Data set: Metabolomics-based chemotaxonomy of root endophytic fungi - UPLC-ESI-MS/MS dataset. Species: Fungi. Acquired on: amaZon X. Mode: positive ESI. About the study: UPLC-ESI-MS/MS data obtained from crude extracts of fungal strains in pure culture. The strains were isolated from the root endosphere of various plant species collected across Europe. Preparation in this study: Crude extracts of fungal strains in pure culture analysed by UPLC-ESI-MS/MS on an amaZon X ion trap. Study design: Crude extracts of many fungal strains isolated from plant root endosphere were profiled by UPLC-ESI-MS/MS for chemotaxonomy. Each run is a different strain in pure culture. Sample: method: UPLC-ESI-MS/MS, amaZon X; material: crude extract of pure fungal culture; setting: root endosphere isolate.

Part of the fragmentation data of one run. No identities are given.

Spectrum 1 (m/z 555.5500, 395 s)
511.2344 : 999; 537.2035 : 984; 536.2266 : 939; 467.1110 : 787; 524.9565 : 691; 538.2098 : 647; 515.5782 : 563; 510.1163 : 516; 491.2089 : 510; 535.4080 : 469; 492.0264 : 467; 437.0778 : 435; 410.0136 : 430; 451.1758 : 405; 438.0351 : 401; 537.9175 : 386; 541.9379 : 373; 493.9913 : 362; 479.9254 : 361; 450.1820 : 352; 492.4318 : 328; 521.8978 : 307

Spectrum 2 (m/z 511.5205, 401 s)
403.1693 : 999; 467.1697 : 690; 492.2199 : 670; 495.1647 : 615; 384.9288 : 529; 480.1954 : 402; 479.2061 : 348; 477.0869 : 336; 385.1059 : 332; 349.0205 : 326; 493.1661 : 319; 453.1526 : 307; 446.9373 : 253; 366.1208 : 240; 503.1189 : 236; 450.8659 : 228; 494.0798 : 222; 449.0224 : 213; 404.2530 : 210; 465.1760 : 205; 354.0532 : 202; 333.9188 : 195

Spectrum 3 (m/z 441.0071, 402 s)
421.2329 : 999; 155.0630 : 967; 157.1253 : 648; 423.2370 : 519; 422.3184 : 452; 249.1131 : 440; 251.0590 : 268; 405.2086 : 220; 171.1127 : 213; 277.1391 : 213; 377.1500 : 185; 265.1138 : 183; 424.1937 : 179; 281.1488 : 176; 209.1447 : 176; 305.1034 : 168; 387.2256 : 168; 211.0928 : 157; 337.1448 : 155; 380.1177 : 151; 195.0918 : 150; 376.9669 : 145

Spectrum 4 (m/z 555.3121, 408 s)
511.2014 : 999; 512.1669 : 677; 405.1191 : 665; 235.1169 : 575; 426.0194 : 563; 222.0912 : 477; 537.0658 : 477; 398.0000 : 414; 538.1849 : 377; 539.1833 : 358; 531.6469 : 319; 469.2729 : 260; 535.9731 : 247; 427.9798 : 244; 518.2030 : 234; 520.2489 : 230; 494.9941 : 211; 395.7039 : 200; 523.2444 : 200; 345.9587 : 171; 260.9977 : 170; 361.0844 : 158

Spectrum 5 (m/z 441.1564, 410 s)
352.9858 : 999; 380.1204 : 225; 399.0034 : 196; 353.9748 : 194; 421.1920 : 173; 416.8489 : 146; 423.1437 : 120; 265.1222 : 105; 422.1923 : 104; 403.2006 : 88; 424.1382 : 85; 417.1676 : 82; 405.2671 : 63; 305.1368 : 52; 324.0513 : 51; 283.1154 : 48; 263.0934 : 45; 381.0995 : 43; 416.2113 : 41

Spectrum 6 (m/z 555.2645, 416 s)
288.1306 : 999; 511.1795 : 826; 537.2117 : 586; 536.0444 : 581; 539.1021 : 455; 512.2424 : 339; 488.3973 : 292; 523.2770 : 287; 538.2091 : 279; 499.4926 : 275; 449.2365 : 269; 528.0845 : 264; 523.0164 : 258; 235.0793 : 256; 525.0139 : 244; 536.3582 : 244; 438.1777 : 242; 222.0394 : 222; 368.8655 : 204; 405.1277 : 204; 394.9548 : 197; 181.9919 : 190

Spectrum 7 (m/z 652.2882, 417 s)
633.1630 : 999; 322.0652 : 513; 383.0992 : 416; 635.0059 : 408; 350.1168 : 361; 620.0815 : 332; 634.1115 : 323; 489.0786 : 285; 588.8989 : 272; 607.1917 : 257; 497.1621 : 240; 588.2189 : 232; 371.0783 : 232; 615.3101 : 229; 335.9415 : 225; 507.0361 : 220; 605.1057 : 218; 635.2753 : 217; 606.0444 : 213; 337.8798 : 212; 513.1760 : 209; 589.1698 : 205

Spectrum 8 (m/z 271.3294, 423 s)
253.0907 : 999; 251.0476 : 899; 158.1468 : 553; 191.0841 : 432; 240.0533 : 372; 183.0899 : 331; 253.9594 : 299; 157.0846 : 283; 171.0218 : 267; 150.1474 : 261; 252.1289 : 227; 251.1677 : 226; 153.1158 : 210; 243.1030 : 190; 213.9281 : 187; 254.1546 : 174; 107.0530 : 154; 226.9274 : 147; 241.0848 : 139; 261.0847 : 106; 188.2089 : 83; 261.9576 : 68

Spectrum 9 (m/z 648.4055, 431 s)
391.9395 : 999; 392.9065 : 298; 334.9463 : 214; 364.9171 : 159; 333.9204 : 98; 361.9215 : 97; 362.9366 : 78; 519.9150 : 69; 321.9464 : 48; 520.9989 : 45; 310.9084 : 44

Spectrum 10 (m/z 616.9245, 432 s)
320.0972 : 999; 465.6906 : 281; 466.1677 : 183; 321.0969 : 150; 466.6536 : 115; 290.1236 : 76

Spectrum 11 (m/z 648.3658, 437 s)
391.9172 : 999; 392.9017 : 315; 334.9340 : 229; 364.9605 : 145; 361.9736 : 120; 519.9717 : 87; 334.0048 : 81; 362.9666 : 78; 393.8959 : 61; 332.9848 : 56; 283.9413 : 54; 360.9856 : 49; 521.0227 : 45; 350.9438 : 43; 335.9646 : 42

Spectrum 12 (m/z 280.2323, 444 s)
180.0304 : 999; 153.0127 : 128; 182.0477 : 126; 181.0228 : 93; 148.0277 : 48; 252.1171 : 43; 120.0430 : 42

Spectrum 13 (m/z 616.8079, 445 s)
320.0696 : 999; 466.1253 : 163; 321.0815 : 121; 290.1241 : 80

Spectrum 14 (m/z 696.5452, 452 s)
633.1641 : 999; 634.2205 : 306; 666.1975 : 268; 651.1609 : 226; 603.1252 : 70; 366.0963 : 61; 635.1154 : 46; 418.6562 : 41

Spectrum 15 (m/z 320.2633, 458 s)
290.0608 : 999; 161.9977 : 208; 190.0105 : 138; 291.0394 : 114; 272.0494 : 79

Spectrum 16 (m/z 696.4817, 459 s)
633.2158 : 999; 651.1882 : 430; 666.1803 : 269; 634.1518 : 252; 603.2866 : 141; 366.1082 : 134; 677.1279 : 79; 634.2989 : 63; 417.3853 : 60; 660.0916 : 59; 659.0673 : 58; 631.1436 : 57; 655.4734 : 53; 632.1688 : 51; 635.1133 : 48; 548.0385 : 48; 419.3156 : 47; 319.1498 : 47; 667.1365 : 45; 657.1290 : 45; 420.7380 : 44; 649.1799 : 44

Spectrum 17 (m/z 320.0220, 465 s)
290.0666 : 999; 161.9851 : 233; 291.1164 : 149; 272.0906 : 86; 189.9425 : 78; 159.9465 : 75; 287.0460 : 69; 300.1133 : 52; 259.2551 : 41

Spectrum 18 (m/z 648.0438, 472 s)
350.1027 : 999; 391.9341 : 926; 334.9788 : 218; 351.1162 : 211; 392.8968 : 203; 364.9761 : 184; 361.9048 : 96; 628.1034 : 87; 320.1387 : 81; 310.8555 : 78; 334.0153 : 76; 352.0076 : 73; 488.9560 : 68; 521.0410 : 64; 321.8958 : 62; 646.2336 : 61; 389.9713 : 55; 349.0422 : 54; 359.0170 : 49; 619.2330 : 46; 517.1096 : 46; 347.8733 : 42

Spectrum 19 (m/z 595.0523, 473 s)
577.2142 : 999; 578.2464 : 311; 477.1751 : 118; 328.2094 : 98; 459.1626 : 77; 559.3236 : 70; 280.1660 : 51; 461.1737 : 49; 561.1644 : 48; 310.1075 : 45; 546.2444 : 44; 575.1031 : 42; 460.1262 : 41; 479.0382 : 41; 511.2560 : 40

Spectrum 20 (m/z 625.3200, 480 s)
493.1659 : 999; 591.1517 : 314; 593.1689 : 272; 393.1390 : 253; 296.1010 : 235; 579.0958 : 203; 592.1889 : 182; 607.0990 : 171; 494.1725 : 159; 293.0844 : 159; 459.1779 : 140; 461.1379 : 120; 589.1671 : 104; 580.1002 : 97; 594.2391 : 94; 561.1002 : 81; 591.2936 : 80; 327.1169 : 78; 394.0440 : 78; 607.8826 : 76; 608.1478 : 76; 457.3020 : 76

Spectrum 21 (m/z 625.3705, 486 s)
589.1431 : 999; 279.0876 : 811; 590.1317 : 244; 493.2398 : 242; 280.1206 : 198; 607.2517 : 117; 507.1125 : 96; 524.2159 : 89; 475.1458 : 84; 311.1258 : 80; 588.6252 : 79; 223.2657 : 77; 328.0752 : 75; 542.1735 : 68; 593.1356 : 68; 438.1569 : 67; 608.0897 : 66; 223.0568 : 65; 589.5736 : 62; 489.1363 : 59; 393.1809 : 58; 397.1194 : 58

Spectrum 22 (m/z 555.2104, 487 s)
535.2417 : 999; 184.0452 : 639; 519.2463 : 470; 536.2714 : 280; 185.0914 : 271; 520.2935 : 200; 517.3010 : 195; 511.2368 : 192; 504.7760 : 167; 535.9873 : 140; 536.9828 : 121; 518.3182 : 119; 452.1314 : 107; 539.4053 : 103; 435.1457 : 102; 539.0851 : 102; 426.2321 : 88; 493.1188 : 82; 493.3975 : 74; 467.3279 : 74; 436.1915 : 72; 538.2293 : 61

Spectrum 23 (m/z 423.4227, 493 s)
405.2394 : 999; 406.2142 : 194; 351.0113 : 134; 387.2422 : 133; 295.0995 : 126; 388.2059 : 87; 369.1632 : 79; 267.0842 : 65; 249.1138 : 64; 349.1603 : 62; 251.0659 : 58; 211.1612 : 50

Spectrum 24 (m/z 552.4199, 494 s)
184.0278 : 999; 518.2778 : 797; 534.2496 : 785; 516.2716 : 285; 535.2385 : 232; 519.2783 : 201; 434.1769 : 87; 533.2753 : 82; 394.1867 : 73; 185.0709 : 42

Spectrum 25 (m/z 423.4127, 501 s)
405.2467 : 999; 406.2541 : 275; 267.1436 : 101; 280.0951 : 82; 351.1113 : 75; 295.1128 : 73; 387.1533 : 71; 377.3505 : 71; 349.2963 : 68; 369.1832 : 67; 378.2029 : 64; 413.1790 : 61; 387.3322 : 56; 370.0138 : 56; 359.3268 : 52; 249.0931 : 49; 247.2654 : 47; 277.1552 : 43; 360.2078 : 42; 404.2275 : 42; 293.1537 : 40; 407.3049 : 40

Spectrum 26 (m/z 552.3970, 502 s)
534.2393 : 999; 518.2679 : 420; 533.2677 : 361; 516.2989 : 321; 184.0201 : 236; 519.2506 : 178; 535.2101 : 168; 394.1713 : 125; 517.2593 : 63; 498.2380 : 54

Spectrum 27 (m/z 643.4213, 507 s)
328.1198 : 999; 329.1148 : 186; 525.0740 : 133; 625.2190 : 67; 507.1086 : 62; 611.1187 : 61; 489.1019 : 53; 298.1168 : 52; 607.1378 : 45; 279.8744 : 42

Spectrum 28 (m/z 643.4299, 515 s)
318.0832 : 999; 493.6557 : 867; 328.1047 : 662; 625.1042 : 586; 348.1255 : 548; 626.2314 : 502; 319.2495 : 480; 479.7988 : 479; 611.1671 : 479; 317.1047 : 429; 599.2018 : 405; 329.0274 : 401; 507.0974 : 394; 563.2882 : 372; 513.1567 : 357; 296.0618 : 328; 600.1942 : 310; 494.2645 : 303; 356.2176 : 293; 506.2196 : 287; 278.1727 : 276; 346.1219 : 267

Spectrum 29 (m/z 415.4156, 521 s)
119.0883 : 999; 133.0300 : 245; 295.0068 : 244; 277.0919 : 213; 397.1277 : 137; 127.0059 : 125; 120.0389 : 121; 279.1216 : 100; 247.0067 : 69; 117.0443 : 55

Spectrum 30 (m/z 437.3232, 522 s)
303.1011 : 999; 304.0245 : 248; 243.0163 : 125; 407.1441 : 108; 304.9911 : 102; 223.0550 : 91; 228.9904 : 79; 406.8948 : 73; 310.1158 : 72; 395.0529 : 71; 198.9908 : 67; 346.0225 : 56; 169.1466 : 55; 377.2094 : 54; 421.4323 : 54; 159.0212 : 52; 289.2095 : 43; 267.0884 : 42

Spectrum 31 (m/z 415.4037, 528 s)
119.1137 : 999; 295.0453 : 272; 277.0433 : 120; 133.0463 : 120; 397.1523 : 75; 247.0596 : 70; 259.0285 : 70; 120.1048 : 67; 127.0133 : 65; 150.9320 : 57; 279.1165 : 52; 296.0561 : 48

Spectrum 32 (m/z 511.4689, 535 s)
492.2227 : 999; 498.9907 : 998; 467.1462 : 799; 323.0380 : 765; 473.0613 : 701; 468.1942 : 630; 480.0922 : 621; 361.1037 : 610; 463.1084 : 579; 472.6837 : 563; 441.7408 : 558; 427.3690 : 532; 409.1155 : 526; 483.2833 : 524; 322.1033 : 494; 465.0706 : 494; 424.1333 : 486; 491.7124 : 474; 501.0880 : 467; 467.8358 : 456; 362.6540 : 430; 284.1436 : 410

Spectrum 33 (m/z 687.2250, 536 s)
668.3060 : 999; 669.2696 : 924; 643.2457 : 755; 625.2281 : 628; 600.2007 : 554; 667.1151 : 494; 479.1487 : 445; 353.0733 : 440; 373.2001 : 379; 390.8868 : 334; 601.0848 : 329; 496.9257 : 300; 555.2412 : 286; 529.1993 : 284; 577.2128 : 273; 599.2116 : 267; 371.1947 : 264; 340.2026 : 252; 559.1270 : 252; 660.0513 : 240; 372.1993 : 238; 394.9566 : 228

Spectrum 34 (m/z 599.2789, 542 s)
555.1631 : 999; 581.1228 : 435; 330.1004 : 404; 568.9954 : 376; 579.2673 : 319; 580.2436 : 294; 493.1429 : 288; 305.0845 : 278; 494.1059 : 275; 462.3044 : 274; 567.2040 : 268; 511.1463 : 254; 556.3778 : 244; 591.7981 : 239; 467.1017 : 235; 579.9625 : 227; 536.9718 : 218; 564.1144 : 217; 558.5228 : 216; 538.3258 : 216; 568.5524 : 216; 543.1765 : 214

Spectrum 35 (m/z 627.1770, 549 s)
328.1007 : 999; 608.1535 : 161; 329.1507 : 103; 595.1235 : 75; 508.0852 : 74; 609.1543 : 67; 594.6445 : 63; 590.1013 : 62; 419.1558 : 50; 544.1396 : 50; 591.1128 : 48; 444.1805 : 48; 339.9985 : 48; 305.1526 : 47; 490.1605 : 46; 228.0575 : 45; 310.1665 : 44

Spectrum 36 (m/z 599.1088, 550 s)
280.0406 : 999; 579.1597 : 957; 580.1946 : 398; 327.0979 : 271; 581.2764 : 257; 555.1809 : 236; 550.1415 : 232; 281.1274 : 204; 512.1855 : 185; 179.9897 : 173; 579.8710 : 127; 317.9469 : 116; 537.1377 : 101; 327.9300 : 99; 597.1892 : 97; 578.5223 : 91; 345.0719 : 83; 479.7704 : 80; 176.1156 : 74; 499.7405 : 70; 498.1013 : 67; 578.0973 : 65

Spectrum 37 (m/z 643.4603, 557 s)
317.2314 : 999; 349.1901 : 903; 565.4594 : 863; 532.3254 : 613; 599.1880 : 505; 581.1622 : 502; 636.1782 : 496; 405.1902 : 455; 493.1471 : 445; 528.0491 : 433; 600.8245 : 415; 583.0220 : 390; 525.0984 : 389; 524.1251 : 386; 606.2632 : 352; 517.2589 : 349; 605.6477 : 349; 555.1130 : 329; 350.0392 : 328; 624.1823 : 325; 632.7968 : 318; 523.3820 : 312

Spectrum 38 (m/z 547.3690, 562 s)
487.0827 : 999; 529.0703 : 829; 488.0621 : 300; 530.0461 : 285; 497.0523 : 139; 489.0676 : 65; 531.0962 : 45; 497.9973 : 44

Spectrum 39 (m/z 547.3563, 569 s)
487.0804 : 999; 529.0591 : 734; 488.0439 : 322; 530.0531 : 264; 497.0599 : 112; 531.0735 : 72; 489.0711 : 61

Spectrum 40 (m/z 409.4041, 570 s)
391.2143 : 999; 281.1289 : 852; 392.1896 : 757; 269.1094 : 425; 280.1628 : 425; 321.1219 : 401; 282.1047 : 110; 309.1077 : 107; 351.2268 : 91; 335.1534 : 85; 336.2032 : 77; 322.0898 : 71; 349.1849 : 67; 318.2788 : 51; 295.1686 : 51; 297.1961 : 51; 393.2595 : 50; 277.1830 : 47; 270.1721 : 43; 338.1151 : 42; 155.9228 : 41

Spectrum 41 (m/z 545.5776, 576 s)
471.0469 : 999; 502.0572 : 597; 487.0308 : 371; 472.0606 : 313; 470.0482 : 302; 529.0726 : 299; 429.1013 : 287; 503.0491 : 258; 459.0893 : 209; 460.0385 : 103; 488.0721 : 82; 430.0890 : 77; 504.0524 : 62; 456.0422 : 51; 427.0373 : 49; 485.1000 : 46; 513.0093 : 44; 473.1276 : 42; 501.0884 : 41

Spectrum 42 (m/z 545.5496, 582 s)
471.0479 : 999; 502.0499 : 758; 487.0583 : 449; 470.0495 : 363; 429.0706 : 346; 472.0591 : 327; 503.0606 : 291; 529.0411 : 229; 459.0301 : 190; 460.0661 : 110; 488.0193 : 107; 501.0623 : 100; 430.0559 : 84; 485.0688 : 81; 527.3436 : 70; 441.0244 : 60; 504.0454 : 60; 427.1002 : 59; 442.0665 : 44

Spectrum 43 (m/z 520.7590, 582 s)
184.0316 : 999; 502.3163 : 708; 503.3228 : 264; 504.2881 : 75; 185.0213 : 50

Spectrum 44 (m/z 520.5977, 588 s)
502.2800 : 999; 184.0479 : 746; 503.2984 : 268; 365.0547 : 82; 336.0705 : 78; 504.3661 : 72; 185.0314 : 53; 421.1604 : 49; 405.0543 : 47

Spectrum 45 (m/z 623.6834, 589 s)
293.1835 : 999; 423.1591 : 295; 604.1157 : 230; 275.1413 : 204; 522.1362 : 189; 569.1327 : 188; 606.0775 : 184; 495.1686 : 175; 294.1964 : 164; 551.1508 : 158; 609.2407 : 154; 424.2639 : 153; 276.1028 : 146; 577.1502 : 142; 604.2931 : 128; 296.0302 : 123; 351.0688 : 112; 590.9283 : 108; 607.1030 : 108; 391.0721 : 102; 606.7404 : 101; 309.2093 : 100

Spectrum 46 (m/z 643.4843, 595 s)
624.2557 : 999; 563.3190 : 927; 332.1246 : 888; 333.1490 : 842; 625.1503 : 729; 562.1871 : 686; 606.3042 : 503; 599.2335 : 503; 625.3508 : 460; 608.3628 : 447; 334.1145 : 435; 331.0948 : 435; 625.6547 : 368; 626.1142 : 358; 564.3569 : 345; 591.2592 : 335; 607.3243 : 332; 601.0843 : 315; 503.2406 : 312; 415.1790 : 305; 296.0655 : 294; 240.9955 : 293

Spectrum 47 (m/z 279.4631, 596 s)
243.1462 : 999; 261.1648 : 774; 180.0530 : 445; 173.0923 : 406; 109.1385 : 375; 209.1395 : 362; 187.0791 : 356; 195.1041 : 350; 177.1186 : 308; 137.1152 : 294; 159.1204 : 279; 163.1321 : 269; 123.1597 : 255; 191.0826 : 231; 179.1246 : 231; 165.1368 : 226; 149.0876 : 197; 151.1807 : 195; 223.1236 : 176; 135.1082 : 175; 147.1179 : 165; 161.1796 : 156

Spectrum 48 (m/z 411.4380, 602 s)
393.2359 : 999; 269.0828 : 507; 240.0499 : 370; 394.2374 : 214; 239.0788 : 153; 281.0664 : 141; 241.0907 : 121; 155.9918 : 117; 353.1787 : 105; 168.9670 : 101; 257.0990 : 74; 309.1190 : 64; 366.2248 : 60; 295.0687 : 53; 351.1740 : 52; 223.0821 : 49; 255.1257 : 48; 337.2491 : 44; 283.2234 : 44; 197.0762 : 41; 392.1745 : 41

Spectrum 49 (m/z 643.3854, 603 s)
296.0989 : 999; 624.1940 : 914; 625.2724 : 745; 626.2272 : 541; 430.1908 : 538; 375.3388 : 454; 348.1136 : 438; 599.2458 : 431; 556.2209 : 397; 349.0719 : 378; 613.3073 : 313; 333.0611 : 259; 431.2135 : 254; 563.2146 : 246; 330.0056 : 244; 581.4005 : 240; 542.1874 : 236; 588.5190 : 235; 432.1904 : 231; 537.2238 : 228; 332.0715 : 223; 351.0760 : 211

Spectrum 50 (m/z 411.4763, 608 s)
281.0887 : 999; 393.2484 : 137; 282.0472 : 117; 269.0858 : 57

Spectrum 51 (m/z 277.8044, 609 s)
259.1670 : 999; 179.1165 : 759; 149.1147 : 565; 241.2094 : 544; 135.1325 : 525; 121.1050 : 466; 163.1080 : 464; 161.1585 : 379; 133.1315 : 265; 235.1407 : 264; 131.0727 : 246; 231.1835 : 238; 105.1163 : 237; 171.0335 : 236; 175.1669 : 236; 217.1384 : 222; 145.0842 : 217; 173.1344 : 207; 221.0792 : 204; 185.1218 : 204; 213.1678 : 188; 177.0806 : 174

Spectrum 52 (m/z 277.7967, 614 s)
259.1407 : 999; 135.1406 : 869; 241.1686 : 726; 149.1153 : 663; 231.1887 : 587; 161.0980 : 438; 163.1578 : 386; 121.1240 : 351; 221.1145 : 333; 175.0567 : 305; 107.1180 : 283; 131.0788 : 282; 133.0540 : 252; 159.0975 : 241; 206.9751 : 229; 185.0551 : 223; 189.0168 : 205; 217.1104 : 191; 162.0698 : 168; 203.0961 : 146; 179.1476 : 141; 187.1476 : 135

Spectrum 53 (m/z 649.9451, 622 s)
335.2040 : 999; 337.2051 : 594; 336.1940 : 420; 631.2661 : 315; 351.1061 : 220; 615.3146 : 167; 632.2941 : 148; 630.2580 : 148; 614.3241 : 128; 338.1250 : 107; 352.1353 : 70; 613.3289 : 65; 522.2193 : 58; 601.2151 : 56; 334.1028 : 49; 633.1987 : 49; 353.1459 : 47; 600.1304 : 44; 530.1978 : 43; 354.0092 : 41

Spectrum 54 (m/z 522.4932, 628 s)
504.3032 : 999; 184.0489 : 666; 505.2603 : 383; 506.3028 : 101; 503.1085 : 76; 385.2736 : 69; 463.2171 : 48; 465.7094 : 44; 184.9631 : 41

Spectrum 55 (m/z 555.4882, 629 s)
467.2329 : 999; 537.3188 : 836; 511.1411 : 817; 539.3402 : 761; 536.4149 : 567; 538.2332 : 559; 524.9957 : 517; 520.4894 : 487; 528.2721 : 461; 493.2474 : 452; 538.9852 : 432; 537.9987 : 423; 513.2700 : 412; 235.0843 : 390; 511.3119 : 384; 491.2745 : 353; 296.0051 : 329; 307.2207 : 327; 429.2522 : 327; 522.3353 : 323; 450.0827 : 314; 512.2872 : 298

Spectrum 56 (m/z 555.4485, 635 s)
429.2842 : 999; 430.2379 : 256; 539.2667 : 202; 537.2406 : 171; 511.2263 : 165; 538.2959 : 157; 490.0435 : 148; 284.9532 : 128; 525.0509 : 110; 536.9678 : 103; 521.3883 : 99; 535.3845 : 87; 546.0072 : 83; 536.0161 : 81; 310.2095 : 78; 509.0926 : 75; 395.9514 : 74; 431.3395 : 72; 540.2092 : 65; 457.0706 : 64; 524.2017 : 63; 473.2028 : 63

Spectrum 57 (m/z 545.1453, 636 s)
471.0851 : 999; 502.0536 : 570; 487.0261 : 424; 529.0734 : 329; 429.0504 : 279; 470.0457 : 255; 472.0203 : 251; 503.0392 : 228; 459.0927 : 205; 463.2670 : 123; 488.0677 : 107; 465.2119 : 95; 501.0547 : 91; 460.0222 : 83; 504.0489 : 77; 485.0719 : 74; 525.1198 : 54; 430.0691 : 53; 513.0170 : 50; 464.2892 : 50; 526.1348 : 47; 473.0755 : 46

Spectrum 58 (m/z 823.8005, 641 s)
623.2466 : 999; 769.2879 : 647; 569.1848 : 533; 751.2874 : 445; 423.1371 : 364; 677.2930 : 331; 770.2886 : 253; 695.2641 : 228; 624.2524 : 216; 752.3157 : 198; 678.3361 : 145; 369.1188 : 142; 477.2506 : 136; 495.2356 : 123; 570.2010 : 119; 819.4548 : 99; 551.2327 : 92; 696.3740 : 90; 424.2299 : 86; 641.2850 : 69; 478.2347 : 59; 821.4770 : 54

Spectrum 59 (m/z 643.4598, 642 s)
517.4464 : 999; 599.1976 : 920; 562.3580 : 799; 561.3843 : 784; 624.2107 : 541; 556.1864 : 506; 624.0099 : 458; 623.3081 : 448; 487.2417 : 447; 347.0873 : 319; 641.4091 : 307; 626.3602 : 300; 578.4966 : 297; 518.3621 : 286; 625.1635 : 282; 419.9654 : 280; 400.4850 : 275; 633.2094 : 265; 606.2119 : 251; 449.1201 : 247; 555.2327 : 230; 574.0890 : 228

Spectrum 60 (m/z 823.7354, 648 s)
821.4132 : 999; 769.3221 : 917; 623.2489 : 912; 677.2598 : 498; 569.2280 : 476; 423.1582 : 475; 477.3091 : 466; 751.2912 : 454; 770.2516 : 286; 805.1953 : 241; 803.4554 : 231; 695.3735 : 215; 624.2210 : 211; 570.1802 : 181; 752.3196 : 174; 804.1816 : 166; 441.1913 : 163; 696.3716 : 163; 739.0955 : 129; 551.1731 : 129; 785.1864 : 122; 806.4299 : 120
